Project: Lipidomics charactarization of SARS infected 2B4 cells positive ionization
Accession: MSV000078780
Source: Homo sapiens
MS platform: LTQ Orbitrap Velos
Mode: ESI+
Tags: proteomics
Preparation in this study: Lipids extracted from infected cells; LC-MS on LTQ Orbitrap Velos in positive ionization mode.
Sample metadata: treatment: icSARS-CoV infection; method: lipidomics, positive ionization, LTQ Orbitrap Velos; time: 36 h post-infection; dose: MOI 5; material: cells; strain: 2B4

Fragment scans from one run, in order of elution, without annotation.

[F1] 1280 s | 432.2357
"Product m/z","int"
"171.1711","10.3"
"172.0696","8.6"
"270.2799","4.1"
"273.1034","3.2"
"279.2149","7.1"
"289.1653","5.8"
"312.3489","4.8"
"316.2253","3.6"
"317.3123","5.2"
"320.8851","14.9"
"322.8899","10.1"
"331.2506","4.2"
"343.0640","4.1"
"344.0561","7.8"
"349.2743","4.3"
"361.2543","14.0"
"362.2776","6.8"
"375.2536","12.7"
"376.1748","30.5"
"386.3044","4.1"
"396.3193","3.8"
"397.2863","4.9"
"403.2809","17.1"
"404.3546","7.4"
"413.4030","7.5"
"414.2840","39.6"
"415.1994","100.0"
"423.1384","4.1"

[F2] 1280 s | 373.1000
"Product m/z","int"
"91.0569","15.0"
"104.0702","4.2"
"130.0858","10.5"
"139.0723","10.5"
"151.0721","11.2"
"209.1499","7.6"
"221.1498","94.4"
"233.1510","12.4"
"267.2668","12.7"
"268.2711","3.9"
"269.2469","4.0"
"270.9762","7.5"
"271.1673","4.0"
"271.2050","4.0"
"285.0081","24.7"
"286.0078","15.6"
"287.0052","100.0"
"288.2854","5.4"
"291.2277","38.6"
"299.1628","4.3"
"301.0577","6.6"
"303.2274","72.3"
"316.1615","8.1"
"317.1618","7.2"
"327.2282","24.2"
"356.2609","6.0"
"357.0659","57.4"
"373.1056","8.8"

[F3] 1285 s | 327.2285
"Product m/z","int"
"135.0929","11.0"
"177.1686","7.3"
"197.1449","6.2"
"201.2343","4.7"
"211.2253","6.1"
"215.0750","17.0"
"229.2077","6.6"
"231.0888","4.8"
"239.2303","6.4"
"243.1768","5.3"
"245.1972","7.5"
"250.9418","40.9"
"253.2259","10.9"
"257.0592","11.3"
"259.2159","12.0"
"265.3273","5.3"
"267.1789","13.6"
"270.2249","5.2"
"271.1484","85.3"
"281.2926","15.1"
"283.2350","6.8"
"284.3111","4.6"
"285.2614","13.5"
"291.1675","16.6"
"298.2833","21.4"
"299.3325","25.3"
"309.2230","100.0"
"310.3227","19.9"

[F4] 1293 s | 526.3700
"Product m/z","int"
"184.0007","26.2"
"185.0030","9.7"
"186.0766","3.1"
"211.0351","2.7"
"270.2296","9.0"
"271.2466","11.3"
"298.2236","2.1"
"344.1948","2.7"
"385.2592","11.5"
"470.1680","3.4"
"506.3617","3.1"
"507.3864","100.0"
"508.3761","86.1"
"509.3609","11.9"

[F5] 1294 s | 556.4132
"Product m/z","int"
"169.0182","2.1"
"197.0369","4.3"
"241.0424","3.4"
"270.2407","100.0"
"297.1286","75.6"
"304.2291","3.0"
"374.2060","12.6"
"415.2683","8.0"
"500.3166","3.6"
"538.3215","6.7"
"539.3854","8.0"

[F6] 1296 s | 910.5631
"Product m/z","int"
"283.0065","10.7"
"321.2717","2.2"
"509.2789","2.6"
"615.4027","2.3"
"628.7250","3.4"
"649.4297","10.9"
"650.5862","53.5"
"707.4175","5.9"
"725.4943","49.2"
"763.4260","22.2"
"781.4341","100.0"
"782.3242","3.1"
"819.5634","30.4"
"837.4918","49.9"
"850.0325","2.2"
"874.9611","3.4"
"875.6366","19.0"
"892.5621","9.3"
"893.5908","9.9"

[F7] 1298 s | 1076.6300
"Product m/z","int"
"265.0806","8.8"
"266.0507","3.4"
"548.4026","2.3"
"549.3015","12.8"
"550.3053","17.6"
"551.4404","11.5"
"743.4305","2.2"
"795.3959","2.7"
"833.5260","6.3"
"834.4887","56.9"
"835.4815","100.0"
"1023.7155","2.0"
"1041.6283","3.9"
"1058.7434","6.0"
"1059.6963","12.6"

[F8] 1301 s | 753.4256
"Product m/z","int"
"295.2989","2.1"
"339.9536","16.0"
"361.3337","38.5"
"362.3392","9.0"
"364.2897","4.7"
"365.3124","4.4"
"378.3297","2.1"
"379.3510","100.0"
"389.4106","2.4"
"392.3022","26.0"
"393.2789","24.1"
"478.5786","2.2"
"541.5406","2.1"
"599.3932","2.4"
"612.5701","7.1"
"616.6071","2.1"
"634.0581","2.8"
"655.5278","8.4"
"693.4711","2.6"
"694.4262","3.2"
"697.3790","4.6"
"709.5241","3.9"
"710.6209","4.7"
"717.5488","3.4"
"723.4752","2.1"
"735.4766","31.2"
"736.4158","57.0"

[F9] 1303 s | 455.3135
"Product m/z","int"
"233.1179","15.3"
"303.1888","5.1"
"353.1672","2.0"
"385.2863","20.1"
"398.4247","3.3"
"399.2292","100.0"
"437.3004","6.4"
"455.3079","3.4"

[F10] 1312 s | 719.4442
"Product m/z","int"
"366.2244","2.6"
"368.1376","3.2"
"460.1300","2.1"
"478.1709","4.8"
"488.2404","19.6"
"516.2177","11.2"
"534.2151","18.8"
"544.3267","100.0"
"572.2960","2.7"
"590.2946","3.7"
"600.3745","17.2"
"638.4571","3.1"
"656.4315","8.8"

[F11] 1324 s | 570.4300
"Product m/z","int"
"270.2420","21.0"
"281.2156","3.6"
"282.2249","6.3"
"283.0983","8.5"
"286.1833","4.2"
"288.2990","3.3"
"304.2570","32.7"
"311.1499","66.2"
"312.2111","4.4"
"326.1930","4.0"
"330.2985","6.7"
"332.2749","4.3"
"359.2260","5.8"
"360.2715","43.1"
"361.2521","24.6"
"370.1670","4.1"
"371.2623","6.5"
"388.2340","100.0"
"389.2129","3.2"
"395.2941","5.3"
"444.2535","5.6"
"514.4183","4.3"
"522.4932","4.4"
"526.4968","16.6"
"534.7169","4.8"
"552.4594","45.4"
"553.4018","29.6"
"561.9327","3.7"

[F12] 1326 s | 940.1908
"Product m/z","int"
"339.9635","8.0"
"566.1552","100.0"
"584.1548","13.5"
"923.0884","10.4"

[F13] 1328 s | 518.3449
"Product m/z","int"
"245.2789","4.4"
"256.2560","4.7"
"262.1846","42.3"
"264.2320","7.9"
"280.2397","5.1"
"389.2724","11.3"
"399.2583","4.8"
"429.3391","6.3"
"443.2990","10.8"
"444.3438","7.5"
"445.2563","33.6"
"447.3063","5.8"
"458.4279","8.5"
"459.2469","15.7"
"461.3540","20.4"
"462.2357","48.8"
"463.3599","6.2"
"471.4302","7.6"
"472.3513","32.7"
"482.3399","5.4"
"483.3161","41.2"
"488.5306","9.1"
"499.4459","16.6"
"500.4343","100.0"
"501.2975","69.2"
"502.2429","5.2"
"507.6679","15.1"
"508.6143","5.0"

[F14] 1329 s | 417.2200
"Product m/z","int"
"119.0327","5.2"
"120.0366","4.2"
"121.0464","3.5"
"129.0545","24.6"
"130.0338","2.4"
"297.1208","7.7"
"305.0650","3.3"
"311.1196","8.0"
"323.1190","4.0"
"343.1643","3.2"
"347.1256","7.0"
"361.1535","100.0"
"375.2466","5.4"
"389.2085","81.7"
"389.8471","3.2"
"399.2415","23.5"
"417.2205","3.9"

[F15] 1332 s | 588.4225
"Product m/z","int"
"130.0427","5.4"
"270.2322","9.6"
"304.3225","6.5"
"383.2499","5.2"
"392.3027","5.7"
"403.2402","9.5"
"425.3475","14.5"
"441.3323","6.5"
"447.3328","8.7"
"459.3043","63.4"
"475.3838","8.1"
"485.4235","7.5"
"501.4955","6.6"
"517.3849","6.1"
"529.3373","5.4"
"531.5114","5.5"
"532.3734","20.2"
"542.4312","5.8"
"544.4336","7.6"
"545.4221","7.2"
"552.4183","5.5"
"553.3820","24.3"
"560.5654","5.6"
"570.3286","46.5"
"571.3066","100.0"
"572.1512","6.4"
"579.2927","16.7"
"580.1561","5.6"

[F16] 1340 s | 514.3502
"Product m/z","int"
"92.1215","2.3"
"100.1114","4.4"
"145.0491","6.8"
"147.1003","2.3"
"165.0897","4.8"
"184.2163","2.2"
"209.1528","3.0"
"244.0034","2.4"
"270.2054","13.1"
"270.2776","100.0"
"271.2815","17.7"
"288.2879","15.3"
"289.2921","5.1"
"304.2805","4.7"
"311.1253","5.5"
"329.1360","8.7"
"346.0516","2.5"
"361.2677","3.1"
"362.2452","2.3"
"367.1903","7.3"
"385.1970","14.8"
"399.3202","14.1"
"400.3261","4.0"
"441.2636","7.2"
"443.3472","12.3"
"444.3495","7.5"
"498.3622","2.6"

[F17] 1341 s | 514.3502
"Product m/z","int"
"227.1619","2.6"
"270.2277","30.5"
"271.1916","8.1"
"288.1986","8.1"
"304.2489","2.3"
"316.3230","2.4"
"329.1502","2.1"
"385.0833","5.6"
"399.2797","6.3"
"415.2923","2.2"
"441.2340","100.0"
"443.3366","8.4"
"444.3098","4.0"
"457.3339","3.0"
"458.2812","7.8"
"468.3032","2.3"
"469.2888","3.2"
"478.3592","2.2"
"479.2882","2.5"
"495.4114","7.5"
"496.3879","17.0"
"497.3139","38.7"
"505.4696","8.1"
"506.3727","2.0"

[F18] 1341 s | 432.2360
"Product m/z","int"
"98.9837","31.8"
"104.1293","3.5"
"108.9748","4.2"
"166.0833","4.1"
"171.1368","100.0"
"172.1402","75.5"
"173.1427","13.5"
"219.9830","3.6"
"224.8323","4.0"
"233.1494","19.1"
"245.1494","19.1"
"246.1509","5.7"
"270.2773","5.7"
"279.1910","8.4"
"300.3546","4.0"
"303.2249","15.0"
"315.2267","35.7"
"316.2315","14.0"
"361.2633","11.8"
"363.1543","5.0"
"378.3388","4.3"
"385.3074","16.9"
"415.7487","4.1"

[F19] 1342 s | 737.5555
"Product m/z","int"
"184.0008","8.5"
"263.1717","49.5"
"298.9126","10.0"
"397.1396","15.3"
"411.2790","9.7"
"453.1132","18.4"
"471.1873","14.1"
"475.3340","13.8"
"495.3826","13.6"
"552.5261","26.2"
"562.3549","12.5"
"570.3408","14.3"
"571.0760","9.2"
"601.5826","13.8"
"639.5084","61.1"
"674.7661","11.1"
"677.5172","19.6"
"681.5504","8.3"
"691.4608","13.5"
"693.5024","10.8"
"694.4186","9.2"
"701.4729","13.3"
"702.5292","18.9"
"703.4733","9.9"
"707.5005","26.6"
"719.4578","100.0"
"720.4267","72.9"
"721.1241","10.0"

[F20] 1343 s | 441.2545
"Product m/z","int"
"329.1286","11.8"
"385.1910","100.0"
"441.2591","10.7"

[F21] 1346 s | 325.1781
"Product m/z","int"
"135.0522","38.0"
"137.0762","5.4"
"163.1775","6.0"
"173.1727","6.7"
"191.1401","5.8"
"199.1611","4.2"
"211.0529","4.5"
"213.0901","7.5"
"227.1219","6.8"
"229.2015","4.0"
"241.1139","9.5"
"251.2018","7.1"
"255.1959","6.2"
"265.2573","5.9"
"267.2016","4.8"
"268.1297","4.9"
"269.1241","83.2"
"279.1114","4.2"
"281.2554","4.2"
"283.1251","18.3"
"289.2823","20.7"
"293.2463","10.3"
"297.2028","52.4"
"306.2726","6.6"
"307.2322","100.0"
"308.2905","8.5"
"311.1396","4.7"
"325.1761","85.7"

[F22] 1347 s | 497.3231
"Product m/z","int"
"184.0031","4.2"
"270.2705","2.3"
"288.3107","2.1"
"303.1690","2.9"
"311.1966","2.2"
"342.2813","3.4"
"367.2964","5.7"
"381.1941","6.9"
"385.1602","2.8"
"395.2272","3.3"
"423.3496","2.5"
"440.4012","2.5"
"441.2211","100.0"
"442.2620","12.7"
"451.2581","9.2"
"453.3073","2.9"
"459.2530","3.9"
"461.1942","9.4"
"469.3692","3.0"
"478.4118","4.2"
"479.3430","64.6"
"480.3999","12.5"

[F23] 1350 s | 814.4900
"Product m/z","int"
"184.0211","3.7"
"549.3425","22.6"
"573.3643","4.1"
"627.6177","2.8"
"628.5927","5.2"
"629.5779","100.0"
"796.5848","9.7"
"797.5811","41.4"

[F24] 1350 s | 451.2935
"Product m/z","int"
"281.1266","2.8"
"315.2279","14.9"
"345.2386","8.8"
"351.2043","23.6"
"381.2149","14.6"
"395.2574","2.1"
"397.3061","3.7"
"415.3159","100.0"
"421.2828","3.2"
"433.2814","2.2"
"451.2897","61.8"

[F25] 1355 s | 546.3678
"Product m/z","int"
"177.0217","5.6"
"249.0457","14.2"
"278.1303","2.1"
"403.1949","2.6"
"487.2842","2.2"
"490.3396","3.9"
"510.4548","2.5"
"511.3877","6.1"
"518.3387","2.5"
"528.4200","23.4"
"529.3806","100.0"

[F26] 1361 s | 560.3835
"Product m/z","int"
"191.1234","2.6"
"235.1762","2.7"
"243.2496","6.5"
"291.2385","3.7"
"315.0716","2.7"
"343.2974","10.5"
"364.3726","3.4"
"397.3593","2.3"
"417.3323","13.7"
"419.3063","9.2"
"445.4123","3.8"
"459.2892","2.4"
"469.3395","4.1"
"472.4103","2.4"
"484.4884","2.4"
"487.5070","3.4"
"490.4185","5.5"
"500.3936","2.5"
"504.3406","9.8"
"515.5576","2.5"
"516.4111","2.8"
"517.3735","3.1"
"524.4271","6.2"
"525.4290","8.0"
"532.2086","4.0"
"542.3914","30.5"
"543.3854","100.0"
"551.5510","2.9"

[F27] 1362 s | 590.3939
"Product m/z","int"
"132.0355","21.2"
"177.0127","21.8"
"380.2589","3.1"
"381.3281","2.8"
"392.3112","3.2"
"447.3452","5.9"
"449.3386","2.7"
"514.3939","2.0"
"530.4222","2.3"
"534.2513","3.1"
"554.4435","2.2"
"555.2748","3.7"
"560.2739","3.3"
"572.4358","11.3"
"573.3802","100.0"

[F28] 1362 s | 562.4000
"Product m/z","int"
"95.0855","3.3"
"102.1274","16.3"
"103.1304","6.7"
"122.0710","4.0"
"124.0754","4.5"
"184.0734","2.2"
"197.1893","10.9"
"210.1848","5.1"
"211.1882","2.0"
"219.1736","2.7"
"227.2103","2.4"
"256.2629","3.6"
"259.1677","4.8"
"270.2778","3.2"
"286.2729","23.3"
"303.1941","100.0"
"304.2820","2.4"
"421.3293","37.0"
"461.2601","4.2"

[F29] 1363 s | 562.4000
"Product m/z","int"
"286.2251","12.8"
"303.1590","74.3"
"304.2245","2.1"
"341.2687","8.8"
"352.3914","3.6"
"353.3659","5.5"
"373.1957","2.5"
"380.2105","2.5"
"390.3810","2.6"
"421.3319","100.0"
"443.3769","2.9"
"461.3504","3.2"
"475.2866","3.1"
"488.4353","3.2"
"489.3778","2.1"
"506.3866","7.3"
"516.4084","2.5"
"526.4066","6.5"
"527.4141","8.5"
"544.4166","23.8"
"545.3676","22.8"
"551.7772","2.1"

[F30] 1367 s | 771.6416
"Product m/z","int"
"184.0721","11.1"
"309.2695","2.6"
"337.2705","2.5"
"384.3229","2.6"
"407.3036","5.1"
"433.3201","6.8"
"459.2984","10.6"
"487.2574","3.3"
"503.1866","3.3"
"577.6888","3.0"
"586.5377","5.9"
"599.5896","7.3"
"630.3904","13.9"
"635.5687","5.3"
"671.4658","6.4"
"673.4972","16.9"
"701.1682","2.6"
"711.6274","4.6"
"712.7617","3.1"
"728.5331","2.4"
"729.6235","7.0"
"732.2894","4.8"
"735.4312","5.8"
"736.5427","6.6"
"741.4852","5.8"
"753.5036","29.3"
"754.5956","100.0"
"755.5378","3.4"
